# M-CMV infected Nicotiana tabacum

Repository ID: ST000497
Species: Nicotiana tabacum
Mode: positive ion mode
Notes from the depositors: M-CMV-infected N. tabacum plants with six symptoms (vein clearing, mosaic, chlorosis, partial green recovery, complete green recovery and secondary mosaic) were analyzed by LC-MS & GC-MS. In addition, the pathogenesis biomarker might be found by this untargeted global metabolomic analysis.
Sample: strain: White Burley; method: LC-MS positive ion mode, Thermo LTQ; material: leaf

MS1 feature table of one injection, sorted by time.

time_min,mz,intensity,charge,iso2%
2.02,353.2,3.3e4,-,-
2.02,322.7,2.4e4,-,-
2.02,320.4,1.5e4,-,-
2.02,431.2,1.4e4,1,-
2.02,223.1,1.4e4,-,-
2.04,212.1,4.6e4,-,-
2.04,217.1,1.6e4,-,-
2.04,486.4,1.5e4,-,-
2.05,303.5,2.2e4,-,-
2.06,449.2,3.6e4,1,-
2.06,268.2,3.3e4,-,-
2.06,188.0,3.3e4,-,-
2.06,162.1,2.5e4,-,-
2.06,179.2,2.5e4,-,-
2.06,414.0,1.6e4,-,-
2.06,285.1,1.6e4,-,-
2.06,121.0,1.4e4,-,-
2.07,178.1,7.4e4,-,-
2.07,335.1,2.4e4,-,-
2.07,248.2,1.8e4,-,-
2.07,189.1,1.8e4,-,-
2.07,157.1,1.6e4,-,-
2.07,233.2,1.5e4,-,-
2.07,465.5,3.1e4,-,-
2.07,659.6,2.8e4,-,-
2.07,306.2,1.8e4,-,-
2.07,286.3,1.6e4,-,-
2.07,100.0,1.5e4,-,-
2.08,218.1,4.9e4,-,-
2.08,175.1,2.3e4,-,-
2.09,409.4,3.6e4,1,-
2.09,346.3,3.6e4,-,-
2.09,460.6,2.0e4,-,-
2.09,474.4,1.5e4,-,-
2.09,140.1,1.5e4,-,-
2.10,234.2,7.7e4,-,-
2.10,319.3,5.8e4,-,-
2.10,341.1,5.1e4,1,-
2.10,355.1,3.1e4,1,-
2.10,238.1,2.5e4,-,-
2.10,310.1,1.9e4,1,-
2.10,403.1,1.6e4,-,-
2.10,307.1,1.5e4,-,-
2.10,483.7,2.3e4,-,-
2.10,193.3,1.8e4,-,-
2.10,261.2,1.7e4,-,-
2.11,278.4,3.2e4,-,-
2.11,386.2,2.1e4,-,-
2.11,691.6,1.9e4,1,22
2.11,293.3,2.0e4,-,-
2.11,542.9,1.4e4,-,-
2.12,203.1,3.8e4,-,-
2.12,160.2,2.0e4,-,-
2.12,388.3,1.9e4,-,-
2.13,296.0,6.7e4,-,-
2.13,385.3,5.5e4,-,-
2.13,257.1,4.1e4,-,-
2.13,684.5,1.9e4,-,-
2.13,389.4,1.8e4,-,-
2.13,526.7,1.6e4,-,-
2.14,227.1,1.5e4,-,-
2.14,235.2,7.1e4,-,-
2.14,332.2,6.4e4,1,-
2.14,359.0,3.8e4,1,-
2.14,364.2,2.7e4,1,25
2.14,465.5,2.4e4,1,-
2.14,342.0,1.6e4,-,-
2.14,214.1,1.5e4,-,-
2.14,337.3,1.4e4,-,-
2.15,212.1,4.5e4,-,-
2.15,230.1,2.9e4,-,-
2.15,228.1,1.4e4,-,-
2.16,91.0,6.0e4,-,-
2.16,166.1,5.9e4,-,-
2.16,295.1,2.8e4,-,-
2.16,371.2,1.8e4,-,-
2.16,370.2,1.7e4,-,-
2.16,355.1,1.6e4,-,-
2.16,372.1,1.5e4,-,-
2.16,247.2,1.7e4,-,-
2.16,386.2,1.7e4,-,-
2.17,497.5,2.2e4,1,-
2.17,224.1,1.9e4,-,-
2.18,173.1,2.2e4,-,-
2.19,130.1,3.3e4,-,-
2.20,253.2,1.9e4,-,-
2.21,387.4,4.2e4,1,-
2.21,489.1,1.4e4,-,-
2.22,294.3,1.8e4,-,-
2.22,351.5,1.7e4,-,-
2.22,177.1,1.5e4,-,-
2.22,423.4,4.0e4,1,20
2.22,334.1,2.2e4,1,-
2.22,374.3,1.5e4,-,-
2.22,264.1,1.4e4,-,-
2.23,300.2,6.8e4,-,-
2.23,303.3,3.8e4,-,-
2.23,599.6,3.7e4,1,16
2.23,158.1,2.7e4,-,-
2.24,307.3,7.1e4,1,-
